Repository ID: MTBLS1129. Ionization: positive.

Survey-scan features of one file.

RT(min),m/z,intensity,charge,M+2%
6.48,364.260,2.6e4,1,-
6.48,479.295,1.8e4,2,-
6.48,508.286,1.6e4,2,-
6.48,230.638,1.5e4,2,-
6.48,477.778,1.3e4,-,-
6.48,441.047,1.1e4,-,-
6.48,870.487,1.1e4,1,-
6.48,443.673,1.0e4,-,-
6.48,915.551,9.1e3,1,-
6.48,507.285,8.8e3,-,-
6.48,271.650,7.4e3,-,-
6.48,956.053,7.4e3,-,-
6.48,660.532,6.7e3,1,-
6.48,552.318,6.7e3,2,-
6.48,709.955,6.5e3,2,-
6.48,931.499,5.6e3,1,55
6.48,852.479,5.1e3,1,-
6.48,159.946,4.7e3,-,-
6.49,456.219,3.2e4,-,-
6.49,251.149,1.3e4,-,-
6.49,494.219,1.3e4,1,39
6.49,460.500,1.2e4,-,-
6.49,897.559,1.1e4,1,27
6.49,476.747,1.1e4,-,-
6.49,486.271,9.6e3,-,-
6.49,694.889,8.2e3,2,-
6.49,435.229,8.0e3,-,-
6.49,482.583,7.6e3,-,-
6.49,510.783,5.5e3,-,-
6.49,415.196,5.5e3,-,-
6.49,240.622,5.0e3,-,-
6.49,468.761,4.9e3,2,-
6.49,474.229,2.1e4,-,-
6.49,518.774,9.9e3,-,-
6.49,451.211,9.2e3,-,-
6.49,695.386,5.4e3,2,-
6.50,260.658,2.9e4,2,-
6.50,522.250,2.1e4,-,-
6.50,247.630,9.4e3,-,-
6.50,481.571,4.7e3,-,-
6.50,506.276,1.2e4,-,-
6.50,530.323,1.1e4,-,-
6.50,539.243,8.5e3,1,-
6.50,471.329,5.6e3,-,-
6.52,564.297,1.0e4,1,-
6.52,327.289,8.9e3,-,-
6.52,443.256,5.4e3,-,-
6.52,548.373,2.0e4,1,-
6.52,629.314,1.6e4,1,-
6.52,519.261,8.6e3,-,-
6.52,566.330,4.7e3,-,-
6.53,570.354,6.6e3,1,-
6.53,363.319,6.1e3,-,-
6.53,480.826,4.3e3,-,-
6.53,305.662,2.2e4,2,-
6.53,414.357,1.6e4,1,-
6.53,480.703,1.1e4,-,-
6.53,400.303,4.3e3,-,-
6.54,300.991,7.4e3,-,-
6.54,301.611,5.0e3,-,-
6.54,468.309,2.9e4,1,-
6.54,278.604,4.8e3,-,-
6.54,428.334,4.8e3,1,-
6.55,301.140,5.0e3,-,-
6.55,255.945,4.4e3,-,-
6.55,406.275,2.2e4,1,-
6.55,314.644,5.7e3,2,-
6.55,497.343,5.0e3,-,-
6.56,489.281,2.1e4,-,-
6.56,361.234,1.7e4,-,-
6.56,274.656,1.5e4,-,-
6.56,289.658,1.1e4,2,-
6.56,281.662,1.0e4,-,-
6.56,399.176,8.5e3,1,-
6.56,637.266,8.0e3,1,-
6.56,541.836,7.1e3,-,-
6.56,342.336,6.7e3,-,-
6.56,371.100,5.2e3,1,30
6.56,411.094,1.2e4,-,-
6.56,581.306,1.1e4,-,-
6.56,533.386,9.0e3,-,-
6.56,621.295,8.4e3,1,-
6.56,563.299,5.0e3,-,-
6.57,319.136,5.7e3,2,-
6.57,355.071,5.4e3,-,-
6.57,412.092,4.5e3,-,-
6.57,452.373,2.2e4,1,-
6.57,123.040,9.0e3,-,-
6.57,427.304,5.4e3,-,-
6.58,326.377,7.2e3,-,-
6.58,562.245,4.8e3,-,-
6.59,491.787,4.8e3,-,-
6.60,512.309,2.0e4,2,-
6.61,725.555,1.5e4,1,-
6.61,520.234,1.2e4,1,50
6.61,565.257,1.1e4,-,-
6.61,440.411,7.4e3,1,-
6.62,292.300,3.5e4,1,-
6.62,414.357,3.2e4,1,5
6.62,270.609,1.5e4,-,-
6.62,965.561,1.4e4,1,-
6.62,465.921,8.2e3,-,-
6.62,518.321,7.5e3,-,-
6.62,502.764,7.4e3,1,-
6.62,501.231,6.4e3,-,-
6.62,365.303,5.3e3,1,-
6.62,243.644,2.4e4,2,-
6.62,482.235,2.2e4,-,-
6.62,441.208,1.6e4,1,-
6.62,310.310,1.3e4,1,-
6.62,446.303,1.2e4,1,-
6.62,505.319,9.8e3,2,-
6.62,244.149,9.1e3,-,-
6.62,390.277,6.8e3,1,-
6.63,443.248,2.2e4,-,-
6.63,244.645,5.2e3,-,-
6.63,528.340,2.9e4,1,-
6.63,780.538,8.6e3,1,-
6.63,508.608,6.6e3,-,-
6.64,507.362,2.6e4,-,-
6.64,525.314,2.0e4,2,-
6.64,485.280,1.3e4,2,-
6.64,655.330,8.1e3,1,-
6.64,570.598,7.3e3,-,-
6.64,265.673,4.7e3,-,-
6.64,592.328,4.5e3,1,-
6.64,548.608,2.7e4,-,-
6.64,272.659,1.6e4,2,-
6.64,586.326,1.3e4,-,-
6.64,285.674,7.9e3,2,-
6.64,504.262,7.2e3,-,-
6.65,468.531,1.9e4,-,-
6.65,632.324,9.6e3,1,-
6.65,368.351,9.3e3,-,-
6.65,854.581,8.6e3,1,-
6.65,450.296,3.2e4,1,-
6.65,253.633,2.9e4,2,-
6.65,335.638,4.6e3,-,-
6.66,490.290,3.2e4,1,-
6.66,463.213,1.3e4,-,-
6.66,810.557,1.9e4,1,-
6.67,736.484,7.5e3,1,-
6.67,473.264,6.8e3,-,-
6.67,125.083,5.6e3,-,-
6.67,815.509,4.5e3,1,-
6.67,97.990,2.0e4,-,-
6.67,316.631,6.9e3,-,-
6.68,510.585,2.6e4,-,-
6.68,594.307,1.3e4,1,-
6.68,771.485,7.2e3,1,-
6.68,766.529,3.2e4,1,10
6.68,81.520,2.1e4,-,-
6.68,283.661,8.8e3,-,-
6.68,492.345,5.2e3,-,-
6.68,611.295,4.4e3,-,-
6.69,506.329,3.8e4,-,-
6.69,255.942,5.0e3,-,-
6.70,727.458,1.0e4,1,-
6.70,692.457,7.0e3,1,-
6.70,371.275,3.7e4,1,-
6.70,305.269,3.4e4,1,-
6.70,394.350,5.1e3,1,-
6.71,350.325,2.4e4,1,-
6.71,349.295,1.9e4,-,-
6.71,151.095,8.8e3,-,-
6.71,343.223,6.5e3,1,-
6.71,294.162,5.6e3,2,-
6.71,156.040,5.6e3,-,-
6.72,228.233,1.7e4,-,-
6.72,464.703,1.4e4,-,-
6.72,683.433,1.2e4,-,-
6.72,483.285,6.9e3,-,-
6.73,426.356,5.6e3,-,-
6.73,280.300,4.4e3,-,-
6.73,474.296,1.9e4,1,-
6.73,452.530,1.0e4,-,-
6.73,447.220,9.6e3,1,-
6.73,273.663,7.0e3,-,-
6.73,810.589,5.0e3,-,-
6.73,477.287,4.8e3,2,-
6.74,245.635,2.0e4,2,-
6.74,648.434,7.1e3,1,-
6.74,490.261,9.5e3,-,-
6.75,639.408,1.5e4,1,-
6.76,595.382,1.7e4,1,-
6.76,604.409,6.2e3,1,-
6.77,665.470,6.0e3,-,-
6.77,217.104,5.6e3,-,-
6.77,266.645,4.9e3,-,-
6.77,143.995,1.0e4,-,-
6.77,184.002,7.2e3,-,-
6.77,112.977,6.8e3,-,-
6.78,255.945,5.7e3,-,-
6.78,725.561,5.5e3,-,-
6.78,551.355,2.0e4,1,-
6.78,110.008,1.1e4,-,-
6.79,142.976,1.8e4,-,-
6.79,128.018,5.6e3,-,-
6.79,349.273,4.9e3,1,-
6.79,264.644,1.1e4,2,-
6.79,485.231,9.6e3,-,-
6.79,677.340,5.9e3,1,25
6.79,598.386,5.7e3,1,-
6.79,560.380,5.6e3,1,-
6.80,537.369,2.1e4,-,-
6.80,512.309,1.4e4,1,-
6.80,534.390,1.2e4,-,-
6.80,528.278,6.3e3,-,-
6.80,394.269,4.7e3,-,-
6.80,507.330,2.6e4,1,-
6.80,214.917,1.9e4,-,-
6.80,287.662,1.4e4,-,-
6.80,558.353,1.2e4,-,-
6.80,61.008,6.6e3,-,-
6.80,485.346,4.7e3,-,-
6.81,532.383,3.7e4,-,-
6.81,502.375,3.5e4,1,-
6.81,341.666,6.5e3,2,-
6.81,185.114,5.9e3,-,-
6.81,239.966,5.1e3,-,-
6.81,406.264,5.0e3,-,-
6.81,463.302,2.3e4,-,-
6.81,458.347,1.5e4,1,-
6.81,167.011,7.9e3,-,-
6.81,441.321,5.9e3,-,-
6.81,343.286,4.6e3,-,-
6.82,644.377,2.1e4,1,7
6.82,419.276,1.8e4,1,-
6.83,375.250,1.0e4,1,-
6.83,533.387,9.3e3,-,-
6.83,158.026,2.6e4,-,-
6.84,360.361,1.3e4,1,-
6.84,313.272,7.4e3,1,-
6.84,234.040,5.0e3,-,-
6.84,262.120,4.5e3,-,-
6.85,245.635,3.4e4,2,-
6.85,452.530,3.0e4,1,-
6.85,428.584,2.9e4,1,-
6.85,447.218,1.7e4,1,-
6.85,280.297,7.9e3,1,-
6.85,470.233,4.9e3,-,-
6.85,450.356,2.8e4,1,-
6.85,280.300,7.1e3,1,-
6.85,306.671,6.6e3,2,-
6.86,574.389,3.3e4,1,-
6.86,516.352,6.1e3,1,47
6.86,596.369,1.2e4,1,-
6.86,496.373,8.7e3,-,-
6.86,486.294,6.4e3,-,-
6.86,324.289,4.5e3,-,-
6.87,494.358,1.5e4,1,-
6.88,477.230,2.8e4,1,-
6.88,725.556,1.9e4,-,-
6.88,780.548,9.6e3,-,-
6.88,538.247,6.6e3,1,44
6.88,523.233,5.2e3,-,-
6.88,269.647,4.3e3,-,-
6.88,520.272,3.8e4,1,-
6.88,482.551,2.8e4,-,-
6.88,501.296,7.7e3,2,-
6.88,518.254,6.5e3,-,-
6.88,566.275,6.3e3,1,-
6.88,310.311,5.9e3,-,-
6.88,588.257,4.6e3,-,-
6.89,518.248,5.9e3,1,-
6.89,476.369,5.4e3,1,-
6.90,631.327,6.1e3,1,-
6.90,240.099,5.3e3,-,-
6.90,524.607,2.0e4,-,-
6.90,562.326,8.5e3,1,-
6.90,506.360,5.1e3,-,-
6.91,608.323,1.3e4,1,-
6.91,184.072,1.1e4,-,-
6.91,323.638,5.6e3,-,-
6.91,290.669,4.9e3,-,-
6.91,282.676,4.6e3,-,-
6.92,312.361,8.2e3,-,-
6.94,625.390,6.5e3,1,-
6.94,134.116,4.4e3,-,-
6.94,614.364,8.1e3,-,-
6.94,184.984,7.7e3,-,-
6.94,215.092,5.2e3,-,-
6.94,400.379,4.9e3,1,-
6.94,627.534,4.8e3,1,-
6.95,185.113,6.2e3,-,-
6.95,99.512,7.8e3,-,-
6.95,125.084,7.6e3,-,-
6.96,478.330,3.2e4,1,-
6.96,217.104,6.5e3,-,-
6.96,184.002,6.5e3,-,-
6.96,399.770,5.7e3,-,-
6.96,603.535,4.9e3,-,-
6.96,229.139,4.5e3,-,-
6.96,115.963,8.5e3,-,-
6.96,413.265,5.1e3,-,-
6.96,450.290,4.8e3,-,-
6.97,225.911,9.5e3,-,-
6.97,309.202,7.8e3,-,-
6.97,605.550,6.3e3,1,-
6.97,413.272,4.7e3,-,-
6.97,255.945,4.7e3,-,-
6.97,140.998,1.3e4,-,-
6.97,371.765,5.3e3,-,-
6.98,574.385,1.0e4,1,-
6.98,343.285,6.2e3,-,-
6.99,508.340,1.6e4,1,-
6.99,367.319,8.6e3,1,-
7.00,572.368,2.7e4,1,-
7.00,780.550,2.7e4,1,-
7.00,808.582,2.1e4,1,-
7.00,628.382,1.5e4,1,-
7.00,285.241,1.3e4,1,-
7.00,806.566,1.1e4,1,-
7.00,480.406,9.9e3,-,-
7.00,448.289,9.1e3,-,-
7.00,516.346,8.3e3,1,-
7.00,596.367,7.5e3,-,-
7.00,279.612,7.3e3,-,-
7.00,588.261,6.9e3,-,-
7.00,867.540,6.9e3,-,-
7.00,441.187,6.6e3,1,-
7.00,754.532,5.9e3,-,-
7.00,804.547,5.8e3,-,-
7.00,403.231,4.9e3,-,-
7.00,518.257,2.1e4,-,-
7.00,411.763,8.2e3,-,-
7.00,583.267,8.0e3,1,-
7.00,302.615,6.4e3,-,-
7.00,542.260,4.4e3,-,-
7.02,269.640,3.2e4,2,-
7.02,566.276,2.1e4,1,-
7.02,520.775,1.4e4,-,-
7.02,512.283,1.2e4,2,-
7.02,529.253,9.7e3,2,-
7.02,489.360,6.8e3,-,-
7.02,579.268,5.6e3,-,-
7.02,577.247,4.4e3,1,-
7.02,485.152,2.8e4,-,-
7.02,760.926,2.2e4,2,-
7.02,484.104,1.8e4,-,-
7.02,500.245,1.7e4,-,-
7.02,290.138,1.5e4,-,-
7.02,940.532,1.5e4,1,-
7.02,486.777,1.3e4,-,-
7.02,958.544,1.2e4,1,17
7.02,252.649,1.1e4,2,-
7.02,504.712,1.0e4,-,-
7.02,271.980,9.6e3,-,-
7.02,443.251,9.5e3,-,-
7.02,501.527,9.1e3,-,-
7.02,459.218,8.2e3,1,-
7.02,503.292,7.7e3,2,-
7.02,752.939,7.3e3,2,-
7.02,270.622,6.2e3,-,-
7.02,769.915,6.1e3,2,-
7.02,705.577,5.8e3,-,-
7.02,281.151,5.7e3,-,-
7.02,262.156,5.2e3,-,-
7.02,367.178,5.1e3,-,-
7.02,993.594,4.7e3,2,-
7.02,746.595,4.5e3,-,-
7.03,421.271,3.0e4,1,-
7.03,464.703,1.7e4,-,-
7.03,273.667,1.3e4,-,-
7.03,341.639,1.0e4,-,-
7.03,488.059,1.0e4,-,-
7.03,502.803,9.1e3,-,-
7.03,963.956,7.4e3,-,-
7.04,781.949,1.1e4,2,-
7.04,773.961,4.7e3,2,-
7.05,500.800,9.1e3,-,-
7.05,274.171,7.3e3,-,-
7.05,531.308,2.6e4,2,-
7.05,184.072,2.4e4,-,-
7.05,528.918,1.9e4,-,-
7.05,522.556,7.1e3,-,-
7.05,532.809,5.9e3,1,-
7.06,805.523,1.7e4,-,-
7.06,527.601,1.0e4,-,-
7.06,491.795,8.0e3,2,-
7.06,442.389,4.7e3,-,-
7.06,282.673,2.8e4,2,-
7.06,805.023,2.1e4,2,-
7.06,541.293,1.1e4,2,-
7.06,291.645,8.1e3,2,-
7.06,533.304,7.8e3,2,-
7.06,794.991,7.6e3,2,-
7.07,552.330,1.8e4,2,-
7.07,294.187,1.8e4,2,-
7.07,535.358,1.5e4,1,-
7.07,311.162,1.0e4,2,-
7.07,303.192,7.8e3,2,-
7.07,375.213,5.5e3,3,-
7.07,312.161,5.2e3,2,-
7.07,797.031,5.1e3,2,-
7.07,272.659,4.6e3,-,-
7.07,289.651,4.5e3,-,-
7.07,290.661,3.1e4,2,-
7.07,600.402,2.4e4,1,5
7.07,535.859,1.9e4,2,-
